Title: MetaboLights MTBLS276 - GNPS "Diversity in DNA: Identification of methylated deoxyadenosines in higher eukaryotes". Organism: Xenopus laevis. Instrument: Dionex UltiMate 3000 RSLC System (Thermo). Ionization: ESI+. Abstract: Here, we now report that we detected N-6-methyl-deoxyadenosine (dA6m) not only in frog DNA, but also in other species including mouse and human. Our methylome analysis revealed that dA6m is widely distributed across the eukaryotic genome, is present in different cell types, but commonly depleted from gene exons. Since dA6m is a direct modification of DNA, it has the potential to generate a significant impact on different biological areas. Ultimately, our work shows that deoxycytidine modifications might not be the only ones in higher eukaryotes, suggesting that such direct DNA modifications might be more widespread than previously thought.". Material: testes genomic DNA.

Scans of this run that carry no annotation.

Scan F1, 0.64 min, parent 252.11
206.0333 100
104.0704 24
146.0812 21
188.0226 21
178.0387 20
234.0286 19
132.0655 18
59.0494 16
211.9766 10
224.0451 10
210.9693 10
162.9479 9
197.1175 9
196.0492 8
204.1035 7
181.9788 5
180.9590 5
228.9130 5
160.0280 5
210.0265 4
233.1305 4
235.1312 4
148.9771 4
95.0856 4

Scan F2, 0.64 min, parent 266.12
164.0493 100
206.0331 88
219.0916 72
207.0188 71
84.9595 34
100.0756 33
220.9061 33
89.0595 32
220.0762 28
73.0282 27
178.0384 26
182.0608 25
202.8957 21
144.0630 20
194.0107 18
207.0361 15
95.0856 11
224.8966 11
133.0863 10
181.0758 10
237.9090 10
249.1030 10
122.0811 9
219.0189 8
200.0768 8
193.0027 7
57.0700 7
176.9718 7

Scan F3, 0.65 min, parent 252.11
206.0333 100
188.0228 28
132.0656 27
178.0384 27
104.0704 24
234.0290 23
59.0492 17
146.0811 17
228.9137 13
224.0434 10
97.9914 10
233.0789 10
162.9489 9
233.9496 6
158.0126 5
128.0703 5
211.9750 5
230.0006 5
84.9595 5
69.0697 5
148.9774 4
181.9792 4

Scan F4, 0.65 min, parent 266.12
206.0334 100
164.0497 99
219.0914 83
207.0188 69
220.9054 50
84.9597 49
100.0756 44
89.0597 37
73.0283 32
220.0761 29
178.0382 29
194.0105 28
237.9088 25
225.9650 25
182.0606 24
57.0700 23
133.0859 14
202.8955 13
207.0363 12
178.9879 12
242.9088 12
98.9842 11
181.0758 11
224.8965 10
95.0851 10
104.0707 9
201.0801 8
81.0699 8

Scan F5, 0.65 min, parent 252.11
206.0333 100
132.0654 30
146.0811 26
188.0232 22
178.0378 22
59.0492 18
234.0285 18
104.0706 17
224.0448 12
228.9136 12
181.9784 11
84.9598 11
210.0266 11
229.9991 10
210.9695 6
207.9925 6
216.0187 6
98.9837 6
162.9481 5
158.0125 5
148.9769 5
81.0697 5
182.0320 5
211.9744 5
235.1316 5
123.0803 4
233.0774 4
95.0855 4

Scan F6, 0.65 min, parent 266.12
206.0335 100
164.0494 73
207.0188 63
219.0919 54
100.0756 47
89.0596 35
84.9595 34
178.0388 33
194.0118 28
73.0283 28
237.9075 28
133.0859 25
220.9065 24
182.0600 14
225.9643 14
181.0759 13
57.0700 12
207.0366 12
220.0755 11
201.0802 11
200.0762 10
104.0702 9
248.8619 9
249.1035 8
193.0773 8
135.1169 7
175.1440 7
209.1168 7

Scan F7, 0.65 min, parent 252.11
206.0334 100
132.0656 37
188.0226 23
146.0811 20
104.0704 18
59.0493 17
178.0385 16
234.0277 16
230.0003 12
172.9790 12
224.0441 11
210.0259 11
128.0704 6
197.1177 5
142.0478 5
207.9931 5
180.9589 5
211.9910 5
228.9129 5
84.9595 5
211.9738 5
233.9514 5
181.9789 4
210.9692 4
121.1012 4
224.0060 4

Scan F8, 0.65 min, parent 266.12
164.0497 100
206.0336 73
84.9596 67
219.0917 65
100.0756 42
207.0188 42
89.0594 33
220.0761 30
194.0114 28
178.0392 27
220.9057 25
73.0284 24
181.0765 22
237.9083 22
222.0098 21
57.0700 13
207.0368 13
95.0854 12
249.1041 11
144.0628 11
224.0441 10
223.0066 10
182.0605 10
121.1006 9
209.1166 9
201.0799 9
200.0770 9
109.1011 8

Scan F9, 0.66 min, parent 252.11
206.0335 100
132.0655 48
188.0226 29
146.0807 22
59.0494 22
178.0386 18
234.0282 16
230.0001 13
224.0442 13
228.9137 12
104.0703 12
211.9904 12
210.0265 10
181.9784 6
172.9787 6
207.9924 6
98.9839 5
211.9733 4
160.0274 4
169.9604 4
158.0129 4
139.0390 4
123.0803 4
148.9189 4

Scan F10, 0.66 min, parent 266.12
164.0495 100
206.0331 94
219.0919 63
207.0190 59
84.9596 41
89.0595 38
220.9056 33
178.0386 30
100.0756 30
220.0757 27
201.0807 26
133.0859 26
181.0760 24
73.0282 22
182.0601 21
237.9087 14
194.0101 13
249.1033 12
202.8954 11
260.9249 11
222.0094 11
200.0770 10
225.9656 10
207.0365 10
57.0700 10
109.1010 10
144.0631 9
224.0455 9

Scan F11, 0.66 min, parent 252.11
206.0332 100
132.0653 48
146.0810 25
230.0005 23
178.0388 22
59.0492 22
188.0226 18
234.0281 16
228.9133 14
172.9787 14
84.9595 12
211.9917 10
181.9785 8
224.0439 8
197.1171 7
104.0705 7
207.0370 7
207.9932 6
233.0785 6
95.0854 6
169.9600 6
125.9525 6
233.9508 6
210.0264 6
81.0697 6
196.0494 6
228.0133 5
139.0390 5

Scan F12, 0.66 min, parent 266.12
164.0494 100
206.0336 67
219.0914 55
84.9596 47
89.0597 45
207.0191 42
73.0283 28
100.0755 25
178.0388 24
220.9060 22
104.0704 21
133.0860 20
207.0360 16
200.0768 12
122.0813 11
220.0766 11
237.9084 11
194.0116 10
182.0601 9
144.0637 9
249.1856 9
107.0853 9
249.1034 8
95.0854 8
222.0107 8
201.0787 8
219.0183 8
69.0699 7

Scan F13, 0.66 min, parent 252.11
206.0333 100
132.0654 54
188.0227 28
178.0387 23
229.9994 23
234.0286 20
146.0809 19
59.0493 18
181.9789 18
224.0438 15
104.0706 14
211.9903 14
197.1165 13
233.9500 6
233.0787 6
169.9604 6
132.1023 6
228.9129 6
210.0259 6
89.0594 6
172.9788 6
98.9842 5
207.9930 5
128.0706 5
81.0698 5
142.0480 5
134.0812 5
216.0171 4

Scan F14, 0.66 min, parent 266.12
164.0493 100
206.0332 67
89.0595 57
84.9596 50
219.0911 50
207.0199 39
100.0756 35
73.0282 29
182.0598 23
222.0101 22
133.0857 22
248.8624 21
181.0761 20
194.0127 17
220.9061 13
202.8951 12
237.9083 12
178.0387 12
57.0700 11
104.0707 11
260.9245 11
223.0066 10
224.0459 10
220.0765 10
201.0809 9
200.0771 9
81.0698 9
225.9641 8

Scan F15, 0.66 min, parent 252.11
206.0333 100
132.0653 54
188.0229 28
59.0493 22
230.0003 21
178.0390 20
146.0812 19
234.0285 18
132.1019 17
104.0706 16
172.9785 15
224.0444 13
228.9138 12
233.9504 12
181.9794 8
169.9604 7
134.0813 7
211.9908 7
84.9595 7
233.0792 6
210.0264 6
125.9526 6
207.9931 5
128.0707 5
182.0308 5
211.9741 5
142.0475 5
139.9688 4

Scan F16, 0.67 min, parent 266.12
206.0330 100
164.0493 81
219.0910 57
207.0185 56
220.9058 45
89.0596 39
84.9596 35
73.0283 30
100.0755 30
133.0859 27
182.0601 25
207.0360 21
237.9078 15
224.0436 14
178.0387 14
57.0701 13
220.0748 12
209.1177 12
249.1031 12
260.9254 12
223.0068 12
225.9638 10
102.9698 10
144.0635 10
194.0116 10
200.0762 10
95.0851 10
202.8956 9

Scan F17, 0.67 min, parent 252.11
206.0332 100
132.0655 37
188.0226 25
178.0386 20
132.1018 17
146.0812 17
59.0493 16
224.0442 15
234.0279 15
104.0706 13
211.9902 13
230.0000 12
181.9792 12
228.9121 11
169.9605 11
172.9786 11
233.0796 8
233.9514 7
134.0813 6
197.1174 6
187.9705 6
210.0269 6
84.9594 5
207.9926 4
98.9842 4
211.9734 4
210.9695 4
205.9195 4

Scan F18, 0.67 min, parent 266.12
206.0333 100
164.0497 90
219.0910 65
84.9595 52
89.0596 44
207.0191 39
100.0754 34
73.0283 25
182.0604 23
220.9060 23
178.0380 23
133.0858 22
237.9077 14
194.0115 13
220.0757 13
260.9244 13
57.0700 12
207.0371 10
216.9356 10
144.0632 10
249.1032 10
248.8616 9
95.0853 9
242.9113 9
104.0705 9
200.0769 8
201.0801 8
225.9645 7

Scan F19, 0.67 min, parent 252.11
206.0334 100
132.0653 49
132.1017 34
146.0811 25
188.0226 25
234.0280 22
178.0387 20
230.0000 18
59.0492 17
181.9784 16
134.0806 15
228.9136 15
211.9900 14
172.9785 13
104.0704 13
210.0263 13
224.0435 8
233.9509 7
207.9930 7
142.0477 7
139.0387 6
98.9838 6
160.0286 6
169.9607 5
84.9598 5
101.0595 5
57.0701 5
95.0854 5

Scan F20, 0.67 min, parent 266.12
206.0332 100
164.0493 96
219.0919 68
89.0599 53
207.0187 43
84.9595 42
100.0755 37
220.9056 30
200.0766 26
57.0700 25
182.0604 24
178.0388 24
181.0757 23
73.0282 22
133.0855 21
225.9637 20
201.0801 14
220.0758 12
194.0116 12
216.9357 12
223.0063 12
260.9250 12
242.9139 11
237.9084 10
249.1031 10
202.8962 10
222.0092 10
209.1178 8

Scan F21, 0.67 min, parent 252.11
206.0334 100
132.0655 44
132.1016 35
146.0811 25
188.0231 24
178.0381 23
59.0492 15
134.0809 15
211.9899 14
104.0703 14
229.9997 13
120.1016 12
224.0445 11
210.0264 11
234.0294 11
172.9784 11
197.1181 9
228.9136 6
181.9792 6
109.1009 5
233.9506 5
57.0700 5
84.9598 5
169.9606 4
103.0390 4

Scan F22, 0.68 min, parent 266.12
164.0496 100
206.0331 87
219.0916 67
207.0186 56
84.9596 45
89.0595 34
133.0856 34
220.9061 33
73.0283 31
100.0756 27
200.0772 27
182.0604 25
181.0769 23
260.9247 21
178.0380 21
249.1033 13
201.0797 11
122.0810 11
104.0705 11
194.0114 11
207.0365 11
225.9645 10
220.0767 10
144.0627 10
57.0700 9
95.0854 9
81.0698 9
237.9074 8

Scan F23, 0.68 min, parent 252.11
206.0332 100
132.1018 51
132.0655 39
134.0809 33
120.1016 27
188.0221 26
146.0808 24
178.0383 23
59.0494 21
104.0703 20
234.0289 19
230.0001 16
224.0438 15
181.9790 14
211.9889 13
233.0790 12
197.1174 7
95.0855 6
160.0276 6
228.9138 5
207.0370 5
113.0594 5
182.0315 5
195.1016 5
73.0281 5
102.0912 5
84.9596 5
57.0702 4

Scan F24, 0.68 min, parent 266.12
164.0495 100
206.0337 97
219.0918 67
207.0193 54
89.0597 40
182.0600 37
84.9596 36
178.0391 33
100.0756 29
237.9088 28
220.9059 26
194.0111 25
200.0769 24
73.0281 24
133.0856 24
201.0797 23
220.0753 18
219.0184 13
122.0808 12
104.0707 12
81.0698 12
249.1035 11
57.0701 11
181.0765 10
260.9248 10
95.0852 9
176.9716 9
109.1011 8

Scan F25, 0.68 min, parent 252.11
206.0334 100
132.1019 82
132.0655 40
134.0812 29
120.1019 24
178.0380 24
188.0229 22
146.0810 20
234.0293 18
59.0492 17
230.0006 12
104.0703 12
197.1171 12
211.9898 11
128.0702 10
224.0438 7
228.9126 7
210.9699 6
181.9788 6
84.9598 6
172.9786 6
102.0911 6
122.0809 5
57.0701 5
100.0759 5
190.1068 4
233.0793 4
162.9470 4

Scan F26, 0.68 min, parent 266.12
164.0497 100
206.0336 90
84.9596 61
207.0189 58
219.0917 56
220.9061 40
89.0595 40
237.9082 31
73.0283 29
100.0755 28
182.0605 25
200.0771 25
178.0389 25
201.0798 23
133.0857 21
207.0360 18
260.9245 14
220.0757 14
122.0809 12
222.0099 12
95.0855 12
194.0118 12
249.1032 12
104.0705 11
224.0439 11
144.0635 10
57.0699 9
109.1012 9

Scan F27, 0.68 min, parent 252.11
206.0334 100
132.1018 76
132.0656 39
134.0807 31
188.0230 29
120.1019 29
146.0809 27
104.0706 20
178.0386 18
234.0286 17
59.0493 16
230.0000 16
210.0266 14
224.0445 12
228.9129 7
122.0809 6
210.9698 6
103.0386 6
181.9788 6
102.0914 5
233.9509 5
197.1178 5
200.9180 5
158.0122 4
57.0700 4
196.0483 4
182.0305 4

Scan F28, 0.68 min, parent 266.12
164.0494 100
206.0338 82
219.0920 57
207.0188 52
84.9596 52
89.0596 44
178.0390 38
237.9079 33
100.0754 33
73.0282 30
220.0763 29
220.9062 28
181.0763 28
133.0859 24
201.0799 24
200.0772 21
182.0605 13
194.0110 12
104.0704 12
260.9246 11
160.0280 10
122.0809 10
209.1171 10
176.9716 10
242.9125 9
207.0365 9
248.8615 9
202.8965 9

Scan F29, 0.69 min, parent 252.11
206.0334 100
132.1019 98
134.0811 40
120.1020 39
132.0657 29
188.0226 25
234.0282 20
178.0392 19
146.0811 18
104.0705 15
59.0493 14
122.0809 12
228.9136 12
224.0439 11
102.0914 8
230.0014 7
211.9730 6
233.9501 6
197.1176 6
181.9790 5
196.0486 4
162.9482 4
233.0788 4
210.0266 4

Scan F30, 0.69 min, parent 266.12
206.0340 100
164.0496 89
219.0921 62
207.0185 46
220.9058 34
89.0595 32
84.9596 31
200.0772 30
100.0754 29
182.0607 28
237.9082 27
178.0387 23
181.0768 23
133.0860 23
201.0798 22
194.0108 19
207.0366 15
73.0282 13
209.1170 11
122.0812 11
57.0700 10
220.0752 10
249.1024 9
134.0809 9
260.9239 8
175.1446 8
144.0624 8
202.8951 7
